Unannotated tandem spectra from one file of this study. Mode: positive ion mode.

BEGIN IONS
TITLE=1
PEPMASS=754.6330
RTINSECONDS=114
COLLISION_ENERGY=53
122.9245 43
124.9225 8
206.8858 38
208.8840 12
251.0307 100
290.8472 27
292.8454 13
334.9919 29
418.9533 42
458.7693 8
460.7679 7
502.9152 6
542.7310 7
544.7305 7
END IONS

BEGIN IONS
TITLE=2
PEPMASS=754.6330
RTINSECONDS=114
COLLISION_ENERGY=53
122.9245 41
124.9226 6
206.8859 35
208.8843 10
208.9725 17
251.0307 100
290.8474 26
292.8457 10
292.9336 6
334.9920 26
418.9535 40
458.7708 8
460.7683 6
502.9154 6
542.7309 5
544.7291 6
END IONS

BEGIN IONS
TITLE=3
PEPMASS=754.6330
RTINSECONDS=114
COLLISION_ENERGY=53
122.9245 39
124.9224 8
206.8858 34
208.8839 12
251.0307 100
290.8473 26
292.8455 12
334.9920 29
418.9535 43
458.7696 8
460.7679 6
502.9153 7
542.7324 6
544.7303 8
END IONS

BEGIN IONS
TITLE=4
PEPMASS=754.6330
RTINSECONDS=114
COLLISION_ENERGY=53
122.9244 80
124.9224 17
206.8858 74
208.8839 22
251.0306 100
290.8473 48
292.8455 23
334.9919 27
418.9532 41
458.7703 16
460.7682 13
502.9134 7
542.7318 14
544.7300 14
546.7293 4
END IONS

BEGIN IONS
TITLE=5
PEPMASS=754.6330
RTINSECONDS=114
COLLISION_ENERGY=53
122.9245 54
124.9224 10
206.8858 51
208.8840 17
251.0306 100
290.8473 39
292.8454 16
334.9918 29
418.9532 43
458.7694 12
460.7682 10
502.9157 6
542.7318 10
544.7296 11
END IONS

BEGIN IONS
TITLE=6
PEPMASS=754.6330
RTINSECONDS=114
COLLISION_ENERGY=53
122.9245 49
124.9225 8
206.8858 44
208.8841 14
208.9723 5
251.0306 100
290.8474 35
292.8457 16
334.9920 31
418.9533 46
458.7699 11
460.7678 8
502.9143 7
542.7313 9
544.7288 8
END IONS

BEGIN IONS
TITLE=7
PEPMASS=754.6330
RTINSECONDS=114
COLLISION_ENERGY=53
122.9245 66
124.9226 13
206.8858 57
208.8840 19
251.0307 100
290.8472 41
292.8454 20
334.9921 27
418.9531 42
458.7694 12
460.7688 11
502.9159 6
542.7313 9
544.7299 10
END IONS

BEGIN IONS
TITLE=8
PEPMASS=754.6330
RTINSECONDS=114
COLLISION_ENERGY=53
122.9244 46
124.9225 8
206.8858 41
208.8840 13
208.9726 13
251.0307 100
290.8472 34
292.8460 13
292.9333 5
334.9918 29
418.9534 46
458.7708 9
460.7692 8
502.9153 7
542.7315 9
544.7283 8
END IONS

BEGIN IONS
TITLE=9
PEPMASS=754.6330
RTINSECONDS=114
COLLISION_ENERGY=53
122.9245 37
124.9226 6
206.8859 31
208.8840 9
208.9725 10
251.0307 100
290.8473 25
292.8455 11
334.9919 28
418.9533 41
458.7697 8
460.7686 6
502.9146 7
542.7311 6
544.7289 6
END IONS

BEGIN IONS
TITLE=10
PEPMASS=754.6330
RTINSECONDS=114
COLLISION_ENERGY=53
122.9245 41
124.9223 9
206.8858 34
208.8840 11
251.0307 100
290.8470 26
292.8450 11
334.9919 28
418.9535 41
458.7699 8
460.7682 7
502.9164 7
542.7315 6
544.7284 7
END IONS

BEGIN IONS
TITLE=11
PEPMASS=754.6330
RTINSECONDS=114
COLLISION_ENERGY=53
122.9245 42
124.9226 8
206.8860 39
208.8840 12
208.9727 7
251.0308 100
290.8474 31
292.8455 13
334.9921 27
418.9536 42
458.7710 9
460.7697 7
502.9150 8
542.7319 8
544.7299 8
END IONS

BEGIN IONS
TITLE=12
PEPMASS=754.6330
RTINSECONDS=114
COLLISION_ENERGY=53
122.9244 42
124.9224 8
206.8858 37
208.8838 13
251.0306 100
290.8473 28
292.8455 13
334.9918 28
418.9532 41
458.7695 8
460.7683 8
502.9137 6
542.7316 7
544.7296 7
END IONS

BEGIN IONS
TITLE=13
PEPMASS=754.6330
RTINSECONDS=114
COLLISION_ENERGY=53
122.9246 51
124.9225 11
206.8860 46
208.8842 16
251.0308 100
290.8475 32
292.8457 15
334.9922 27
418.9536 42
458.7700 10
460.7682 9
502.9150 7
542.7325 9
544.7288 10
END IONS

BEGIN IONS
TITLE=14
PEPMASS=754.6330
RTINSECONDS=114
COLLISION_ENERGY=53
122.9245 100
124.9224 21
206.8859 90
208.8841 29
251.0309 69
290.8474 63
291.8521 4
292.8455 30
334.9923 21
374.8098 5
418.9533 33
458.7697 22
460.7694 18
502.9164 6
542.7310 16
544.7300 19
END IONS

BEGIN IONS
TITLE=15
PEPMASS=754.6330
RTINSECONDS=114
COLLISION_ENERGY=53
122.9246 65
124.9227 14
206.8860 58
208.8843 19
208.9729 5
251.0309 100
290.8474 43
292.8459 20
334.9921 30
418.9537 46
458.7696 13
460.7701 11
502.9155 7
542.7321 11
544.7284 11
END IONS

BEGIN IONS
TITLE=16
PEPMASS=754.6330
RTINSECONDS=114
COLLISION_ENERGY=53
122.9245 37
124.9225 7
206.8857 38
208.8840 10
208.9724 22
251.0306 100
290.8472 31
292.8455 10
292.9330 7
334.9919 28
418.9533 42
458.7698 9
460.7681 6
502.9156 7
542.7301 8
544.7278 6
END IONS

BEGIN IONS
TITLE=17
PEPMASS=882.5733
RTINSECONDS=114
122.9244 77
206.8857 62
208.8838 13
290.8470 100
292.8450 29
374.8083 13
458.7697 34
460.7679 14
542.7310 47
544.7292 24
626.6924 19
628.6907 12
710.6536 19
712.6521 13
794.6149 16
796.6134 14
878.5762 13
880.5746 12
END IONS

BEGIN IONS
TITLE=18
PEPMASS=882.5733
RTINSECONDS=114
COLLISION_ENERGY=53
122.9245 98
124.9226 41
206.8858 90
208.8841 57
251.0307 100
253.0296 11
290.8475 72
292.8457 65
294.8433 12
334.9927 14
376.8073 11
418.9541 12
458.7691 19
460.7686 45
462.7660 22
463.0983 20
544.7305 20
546.7263 13
END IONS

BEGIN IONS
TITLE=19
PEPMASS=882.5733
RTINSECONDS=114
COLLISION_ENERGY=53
122.9245 85
124.9226 33
206.8859 81
208.8842 56
251.0308 100
253.0297 11
290.8472 60
292.8457 61
294.8441 15
334.9918 15
418.9545 13
458.7705 19
460.7684 42
462.7677 20
463.0981 20
544.7297 18
546.7255 13
547.0588 12
END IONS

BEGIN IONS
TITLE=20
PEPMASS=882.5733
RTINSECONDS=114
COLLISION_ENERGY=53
122.9245 100
124.9225 37
206.8859 86
208.8841 63
208.9722 7
210.8821 9
251.0305 40
290.8471 67
292.8456 71
294.8437 16
376.8067 10
418.9523 7
458.7683 19
460.7683 53
462.7674 27
542.7277 9
544.7296 21
546.7272 16
END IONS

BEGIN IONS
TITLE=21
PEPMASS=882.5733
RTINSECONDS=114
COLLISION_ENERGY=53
122.9244 100
124.9224 42
206.8858 91
208.8838 54
251.0307 86
290.8472 74
292.8454 74
294.8438 13
334.9924 12
418.9516 12
458.7698 25
460.7686 52
462.7671 28
463.0990 19
542.7350 8
544.7296 21
546.7281 13
547.0586 11
END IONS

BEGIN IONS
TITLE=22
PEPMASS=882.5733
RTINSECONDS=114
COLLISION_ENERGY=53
122.9245 100
124.9223 41
206.8859 94
208.8841 65
251.0306 83
253.0298 10
290.8473 71
292.8456 75
294.8442 16
334.9907 13
418.9530 11
458.7700 21
460.7682 51
462.7667 28
463.0989 16
542.7340 11
544.7302 26
546.7263 15
END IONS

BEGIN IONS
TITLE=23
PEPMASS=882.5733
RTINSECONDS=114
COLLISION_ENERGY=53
122.9245 100
124.9226 43
206.8858 97
208.8840 66
210.8826 8
251.0307 54
290.8472 78
292.8455 77
294.8426 15
376.8081 12
418.9512 9
458.7704 26
460.7679 54
462.7665 27
542.7310 11
544.7292 24
546.7303 16
547.0559 8
END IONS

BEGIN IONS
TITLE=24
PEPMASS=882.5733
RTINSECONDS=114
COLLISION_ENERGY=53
122.9245 100
124.9226 44
206.8858 96
208.8841 62
251.0308 82
290.8474 74
292.8458 78
294.8443 14
334.9910 11
376.8068 12
418.9560 15
458.7715 21
460.7682 55
462.7664 27
463.0989 17
542.7330 13
544.7307 26
546.7269 17
END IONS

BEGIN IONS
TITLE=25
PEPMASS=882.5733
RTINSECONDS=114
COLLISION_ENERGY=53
122.9245 80
124.9225 32
206.8859 72
208.8841 49
251.0307 100
253.0290 10
290.8472 53
292.8455 59
294.8427 11
334.9915 12
418.9538 13
458.7702 21
460.7679 40
462.7674 18
463.0985 20
544.7305 17
546.7271 11
547.0602 14
END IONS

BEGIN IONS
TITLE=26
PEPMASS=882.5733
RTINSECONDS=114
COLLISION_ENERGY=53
122.9245 78
124.9225 32
206.8858 76
208.8840 52
251.0306 100
253.0296 11
290.8474 61
292.8455 65
294.8431 13
334.9911 13
418.9551 13
458.7705 18
460.7684 46
462.7665 21
463.0984 21
544.7308 19
546.7281 11
547.0604 13
END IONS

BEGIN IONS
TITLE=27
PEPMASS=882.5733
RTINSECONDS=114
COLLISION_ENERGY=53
122.9245 100
124.9224 37
206.8859 85
208.8840 59
251.0307 100
253.0281 10
290.8473 66
292.8456 67
294.8442 15
334.9916 14
418.9528 15
458.7695 23
460.7687 47
462.7680 28
463.0982 23
544.7300 21
546.7288 15
547.0633 14
END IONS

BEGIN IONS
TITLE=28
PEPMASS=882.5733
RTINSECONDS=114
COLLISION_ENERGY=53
122.9245 100
124.9226 42
206.8859 87
208.8841 64
251.0309 85
253.0290 10
290.8472 66
292.8456 72
294.8437 14
334.9922 14
376.8065 10
418.9547 13
458.7701 22
460.7682 48
462.7669 24
463.0988 18
544.7303 19
546.7310 15
END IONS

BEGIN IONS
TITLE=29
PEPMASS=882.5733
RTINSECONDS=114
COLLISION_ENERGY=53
122.9246 100
124.9225 31
206.8859 88
208.8842 50
208.9726 79
210.9707 17
251.0308 79
290.8475 66
292.8459 57
292.9338 22
376.8943 14
380.7641 11
458.7697 16
460.7689 39
460.8569 12
462.7674 20
463.0990 17
544.7293 19
END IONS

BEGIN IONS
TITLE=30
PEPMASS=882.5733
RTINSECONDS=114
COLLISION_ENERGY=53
122.9245 100
124.9226 40
206.8859 91
208.8839 58
251.0306 91
290.8474 65
292.8453 77
294.8432 14
334.9919 13
418.9539 10
458.7695 22
460.7680 53
462.7669 25
463.0994 17
542.7279 10
544.7313 22
546.7271 15
547.0634 11
END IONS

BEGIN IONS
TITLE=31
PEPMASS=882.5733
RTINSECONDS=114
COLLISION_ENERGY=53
122.9246 100
124.9226 40
206.8859 94
208.8841 66
251.0309 74
290.8475 64
292.8457 72
294.8440 16
334.9916 10
376.8066 12
418.9538 10
458.7690 21
460.7686 57
462.7664 26
463.0958 12
542.7302 11
544.7293 23
546.7274 16
END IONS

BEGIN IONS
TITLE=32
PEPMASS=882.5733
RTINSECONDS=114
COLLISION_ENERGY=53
122.9245 100
124.9225 41
206.8859 79
208.8841 60
210.8823 7
251.0308 16
290.8473 66
292.8457 74
294.8444 17
374.8103 7
376.8086 12
458.7701 22
460.7685 53
462.7665 26
542.7336 8
544.7291 24
546.7287 16
END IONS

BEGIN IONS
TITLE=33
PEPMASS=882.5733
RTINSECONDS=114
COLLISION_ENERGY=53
122.9246 100
124.9226 40
206.8860 94
208.8842 66
210.8831 9
251.0310 57
290.8473 74
292.8458 77
294.8430 16
334.9903 10
376.8065 10
458.7700 23
460.7689 54
462.7677 27
463.0999 9
542.7324 10
544.7300 24
546.7271 19
END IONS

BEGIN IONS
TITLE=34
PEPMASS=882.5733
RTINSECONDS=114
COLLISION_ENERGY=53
122.9245 94
124.9226 34
206.8859 85
208.8840 61
251.0307 100
253.0288 12
290.8469 64
292.8459 63
294.8438 16
334.9917 12
418.9539 12
458.7694 19
460.7682 48
462.7675 24
463.1001 20
544.7310 20
546.7294 12
547.0604 12
END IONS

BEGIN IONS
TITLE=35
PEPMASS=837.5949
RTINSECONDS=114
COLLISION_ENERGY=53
122.9245 97
124.9222 10
206.8859 100
208.8839 16
208.9723 7
251.0309 31
290.8473 82
292.8458 21
334.9920 8
374.8088 6
418.9527 13
455.9732 6
458.7704 27
460.7671 10
542.7318 37
544.7297 16
626.6923 8
710.6499 6
END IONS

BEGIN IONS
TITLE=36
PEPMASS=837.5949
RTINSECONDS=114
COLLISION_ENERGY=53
122.9245 100
124.9224 10
206.8859 100
208.8841 17
251.0310 14
290.8472 77
292.8456 20
374.8091 6
418.9527 6
458.7699 26
460.7695 11
542.7313 33
544.7305 15
626.6934 6
628.6913 5
710.6516 6
712.6545 5
END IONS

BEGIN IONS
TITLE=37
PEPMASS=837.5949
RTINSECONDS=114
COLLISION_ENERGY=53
122.9245 98
124.9225 12
206.8859 100
208.8840 18
251.0309 19
290.8472 78
292.8458 18
374.8086 6
418.9541 7
455.9746 6
458.7704 27
460.7690 10
542.7309 31
544.7297 17
626.6915 6
628.6882 4
710.6545 6
712.6570 5
END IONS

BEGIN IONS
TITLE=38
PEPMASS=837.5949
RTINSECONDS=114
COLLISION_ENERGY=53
122.9245 94
124.9223 9
206.8858 100
208.8842 17
251.0310 19
290.8470 80
292.8452 16
374.8088 5
418.9522 8
458.7696 26
460.7683 10
542.7305 33
544.7293 18
626.6902 7
710.6508 6
712.6516 6
END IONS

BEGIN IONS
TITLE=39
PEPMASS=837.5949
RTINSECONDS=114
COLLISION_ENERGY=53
122.9245 99
124.9224 11
206.8858 100
208.8839 17
251.0307 9
290.8471 78
292.8452 16
374.8073 4
458.7697 25
460.7685 10
542.7310 30
544.7294 17
626.6945 7
710.6490 7
712.6470 4
END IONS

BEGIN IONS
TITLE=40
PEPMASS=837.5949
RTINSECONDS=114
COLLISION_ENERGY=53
122.9245 96
124.9225 11
206.8859 100
208.8838 19
251.0308 12
290.8472 82
292.8460 20
374.8096 6
418.9508 5
458.7699 28
460.7681 10
542.7313 33
544.7300 17
626.6917 7
628.6892 5
710.6570 7
712.6511 5
END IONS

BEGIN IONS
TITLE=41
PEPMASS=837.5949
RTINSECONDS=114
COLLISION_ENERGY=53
122.9245 96
124.9224 8
206.8858 100
208.8841 13
208.9723 15
251.0307 21
290.8472 76
292.8458 18
292.9347 4
374.8087 7
418.9542 8
455.9735 7
458.7703 26
460.7687 9
542.7317 31
544.7309 14
626.6957 5
710.6523 7
END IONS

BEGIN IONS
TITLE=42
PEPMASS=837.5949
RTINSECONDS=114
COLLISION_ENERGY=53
122.9245 98
124.9227 10
206.8859 100
208.8840 16
251.0309 14
290.8474 86
292.8456 19
374.8084 7
418.9536 8
458.7697 28
460.7676 12
542.7310 35
544.7306 16
626.6887 7
628.6937 5
710.6560 6
712.6506 5
END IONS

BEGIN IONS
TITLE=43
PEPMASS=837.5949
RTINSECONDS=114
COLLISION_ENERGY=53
122.9245 95
124.9226 10
206.8858 100
208.8839 17
251.0309 11
290.8472 82
292.8456 17
374.8079 5
418.9548 4
458.7700 27
460.7677 11
542.7307 35
544.7305 17
626.6945 7
628.6887 4
710.6529 6
712.6507 5
END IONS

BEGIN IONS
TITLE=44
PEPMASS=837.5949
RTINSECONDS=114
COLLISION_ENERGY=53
122.9245 100
124.9225 10
206.8858 95
208.8839 16
251.0306 15
290.8473 75
292.8455 19
374.8087 6
418.9554 6
458.7695 27
460.7686 9
542.7317 30
544.7300 15
626.6940 5
628.6912 4
710.6555 6
END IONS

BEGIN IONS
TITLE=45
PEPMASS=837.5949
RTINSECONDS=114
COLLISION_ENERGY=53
122.9245 100
124.9226 11
206.8860 100
208.8840 18
251.0305 18
290.8474 85
292.8456 19
334.9918 5
374.8096 7
418.9548 8
458.7697 31
460.7685 9
542.7313 33
544.7296 18
626.6943 6
710.6492 8
712.6459 5
796.6202 4
END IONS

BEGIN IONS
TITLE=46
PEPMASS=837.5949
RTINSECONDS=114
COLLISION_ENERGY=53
122.9245 100
124.9225 10
206.8858 100
208.8843 16
251.0306 21
290.8471 81
292.8456 19
334.9932 4
374.8091 5
418.9538 9
458.7695 27
460.7678 10
542.7312 35
544.7296 17
626.6923 7
710.6481 7
712.6601 5
END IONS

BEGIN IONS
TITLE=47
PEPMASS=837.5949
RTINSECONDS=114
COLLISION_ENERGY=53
122.9245 99
124.9225 12
206.8859 100
208.8839 17
251.0311 20
290.8473 87
292.8459 20
334.9910 4
374.8083 7
418.9536 7
458.7700 27
460.7677 11
542.7313 35
544.7299 18
626.6927 7
628.6912 4
710.6523 6
END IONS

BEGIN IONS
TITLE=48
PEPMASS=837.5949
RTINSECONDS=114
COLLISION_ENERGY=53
122.9245 100
124.9224 11
206.8858 100
208.8840 17
251.0306 13
290.8472 79
292.8458 19
374.8083 6
418.9534 7
455.9741 5
458.7697 30
460.7686 10
542.7311 33
544.7295 18
626.6938 7
710.6531 6
712.6481 5
END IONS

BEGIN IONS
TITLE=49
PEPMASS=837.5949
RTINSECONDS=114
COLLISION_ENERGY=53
122.9245 98
124.9227 11
206.8859 100
208.8840 16
251.0308 22
290.8472 75
292.8454 16
334.9916 4
374.8077 6
418.9527 7
455.9745 8
457.9750 4
458.7697 25
460.7679 8
542.7316 29
544.7289 14
626.6911 6
710.6531 6
END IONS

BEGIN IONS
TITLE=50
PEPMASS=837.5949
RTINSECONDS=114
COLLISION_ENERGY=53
122.9245 95
124.9225 10
206.8859 100
208.8841 17
251.0308 11
290.8473 76
292.8455 18
374.8073 5
418.9542 6
458.7708 21
460.7685 10
542.7310 32
544.7299 16
626.6943 7
628.6884 4
710.6526 6
712.6499 6
END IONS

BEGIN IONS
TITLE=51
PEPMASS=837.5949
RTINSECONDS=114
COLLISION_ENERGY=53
206.8859 96
208.8840 17
251.0311 5
290.8472 100
292.8458 25
374.8083 7
458.7701 26
460.7690 10
542.7311 37
544.7302 18
626.6928 9
628.6848 4
710.6538 11
712.6494 8
794.6116 6
796.6123 6
END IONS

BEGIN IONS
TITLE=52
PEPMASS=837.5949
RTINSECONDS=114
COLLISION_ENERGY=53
122.9246 93
124.9225 11
206.8859 100
208.8839 16
251.0307 12
290.8473 75
292.8459 19
374.8078 5
458.7701 26
460.7674 9
542.7313 28
544.7291 16
626.6926 7
628.6967 4
710.6568 6
712.6523 5
END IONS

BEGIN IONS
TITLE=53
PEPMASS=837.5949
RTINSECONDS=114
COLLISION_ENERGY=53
122.9245 94
124.9224 11
206.8858 100
208.8840 18
251.0310 18
290.8472 79
292.8457 19
374.8099 5
418.9526 8
458.7700 27
460.7687 11
542.7308 35
544.7300 16
626.6931 6
628.6924 4
710.6509 5
END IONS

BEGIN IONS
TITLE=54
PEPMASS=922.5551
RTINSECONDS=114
206.8857 62
208.8838 13
290.8470 100
292.8450 29
374.8083 13
458.7697 34
460.7677 15
542.7310 47
544.7292 24
626.6924 19
628.6907 12
710.6536 19
712.6521 13
794.6149 16
795.6151 7
796.6134 14
878.5762 13
880.5746 12
END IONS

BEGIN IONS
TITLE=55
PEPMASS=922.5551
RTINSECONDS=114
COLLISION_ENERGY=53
206.8858 95
208.8840 19
208.9726 35
251.0306 95
290.8471 100
292.8452 30
292.9340 17
334.9916 20
418.9527 34
458.7700 25
460.7681 12
502.9151 16
542.7305 26
544.7283 19
586.8767 26
710.6512 10
712.6504 9
796.6035 10
END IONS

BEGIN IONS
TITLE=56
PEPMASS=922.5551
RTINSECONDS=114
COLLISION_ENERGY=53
122.9245 68
124.9226 12
206.8858 68
208.8839 17
251.0307 100
290.8474 58
292.8456 21
334.9921 17
418.9534 43
458.7701 14
460.7692 8
502.9159 15
542.7313 20
544.7300 14
586.8748 15
628.6858 4
712.6504 5
796.6094 5
END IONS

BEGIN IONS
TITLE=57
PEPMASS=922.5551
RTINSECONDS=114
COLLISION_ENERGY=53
206.8859 73
208.8843 20
208.9724 9
251.0307 100
290.8474 82
292.8456 32
334.9921 20
418.9530 36
458.7707 20
460.7689 10
502.9141 20
542.7303 19
544.7303 13
586.8755 29
670.8386 6
710.6514 6
796.6108 6
880.5742 6
END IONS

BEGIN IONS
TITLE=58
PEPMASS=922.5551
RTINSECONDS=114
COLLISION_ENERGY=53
122.9246 73
124.9226 11
206.8860 68
208.8843 17
208.9727 23
251.0308 100
290.8475 65
292.8460 19
292.9341 8
334.9921 17
418.9536 44
458.7708 15
460.7698 8
502.9156 16
542.7316 22
544.7303 14
586.8763 15
712.6445 6
END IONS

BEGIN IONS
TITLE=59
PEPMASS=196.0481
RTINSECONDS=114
122.9245 100
124.9226 15
196.0482 8
END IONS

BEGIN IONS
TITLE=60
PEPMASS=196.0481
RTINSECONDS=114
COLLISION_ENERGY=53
196.0485 100
END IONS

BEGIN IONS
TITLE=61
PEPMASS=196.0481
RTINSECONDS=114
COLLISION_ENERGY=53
196.0487 100
END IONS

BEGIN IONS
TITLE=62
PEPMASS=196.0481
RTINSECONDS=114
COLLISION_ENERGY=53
128.0194 10
196.0484 100
END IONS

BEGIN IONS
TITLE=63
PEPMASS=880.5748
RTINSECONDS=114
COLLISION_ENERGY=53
122.9245 100
124.9226 19
206.8858 96
208.8841 33
251.0305 7
290.8473 89
292.8453 44
374.8080 10
376.8075 7
458.7700 39
460.7681 46
542.7314 18
544.7297 25
END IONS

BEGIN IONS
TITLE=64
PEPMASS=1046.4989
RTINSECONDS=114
122.9244 77
206.8857 62
208.8838 13
290.8470 100
292.8450 29
374.8083 13
458.7697 34
460.7679 14
542.7310 47
544.7292 24
626.6924 19
628.6907 12
710.6536 19
712.6521 13
794.6149 16
796.6134 14
878.5762 13
880.5746 12
END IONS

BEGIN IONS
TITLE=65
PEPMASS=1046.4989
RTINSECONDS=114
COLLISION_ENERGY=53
122.9245 69
206.8860 100
251.0304 11
290.8474 84
374.8086 10
458.7704 62
542.7310 71
626.6919 8
710.6584 7
794.6176 5
878.5834 6
END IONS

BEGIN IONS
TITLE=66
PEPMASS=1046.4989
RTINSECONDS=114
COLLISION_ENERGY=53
122.9246 67
206.8859 100
251.0305 7
290.8472 86
374.8076 9
458.7700 57
542.7313 64
626.6926 9
710.6565 6
794.6144 6
878.5705 5
962.5440 4
END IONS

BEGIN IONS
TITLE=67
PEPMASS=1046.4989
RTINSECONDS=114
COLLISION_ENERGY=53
122.9246 72
206.8859 100
251.0313 7
290.8474 80
374.8088 8
458.7701 59
542.7314 69
626.6906 7
710.6573 6
794.6117 5
878.5800 5
962.5425 5
END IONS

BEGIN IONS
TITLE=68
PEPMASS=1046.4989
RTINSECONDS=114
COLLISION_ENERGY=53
122.9245 69
206.8858 100
251.0306 9
290.8473 85
374.8101 9
458.7699 58
542.7313 68
626.6929 7
710.6523 5
794.6122 5
878.5693 4
962.5334 4
END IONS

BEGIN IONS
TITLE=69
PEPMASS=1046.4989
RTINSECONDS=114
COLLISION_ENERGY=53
122.9245 67
206.8858 100
290.8473 87
374.8085 9
458.7700 58
542.7312 68
626.6917 8
710.6517 5
794.6158 7
878.5783 5
962.5385 6
END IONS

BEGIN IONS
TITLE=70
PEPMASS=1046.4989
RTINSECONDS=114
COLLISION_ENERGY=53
122.9245 72
206.8858 100
290.8471 87
374.8078 10
458.7697 63
542.7309 67
626.6942 9
710.6537 6
794.6171 7
878.5762 5
962.5350 4
END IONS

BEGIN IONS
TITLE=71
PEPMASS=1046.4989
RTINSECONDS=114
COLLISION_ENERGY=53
122.9245 71
206.8859 100
251.0303 7
290.8473 83
374.8087 9
458.7699 59
542.7312 62
626.6922 6
710.6525 5
794.6155 6
878.5784 5
962.5328 4
END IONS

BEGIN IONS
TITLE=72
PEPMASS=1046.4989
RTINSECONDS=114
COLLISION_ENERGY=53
122.9245 74
206.8859 100
290.8473 86
374.8092 9
458.7699 62
542.7313 73
626.6929 8
710.6530 6
794.6161 6
878.5807 6
962.5372 5
END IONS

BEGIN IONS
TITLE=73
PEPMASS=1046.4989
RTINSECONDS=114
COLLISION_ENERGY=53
122.9246 69
206.8859 100
251.0314 7
290.8474 83
374.8089 8
458.7703 60
542.7314 70
626.6937 8
710.6525 6
794.6182 5
878.5808 5
962.5411 5
END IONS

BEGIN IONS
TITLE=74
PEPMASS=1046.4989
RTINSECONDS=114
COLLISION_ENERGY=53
122.9244 67
206.8858 100
251.0305 7
290.8471 78
374.8071 8
458.7699 53
542.7310 61
626.6932 8
710.6539 6
794.6191 5
END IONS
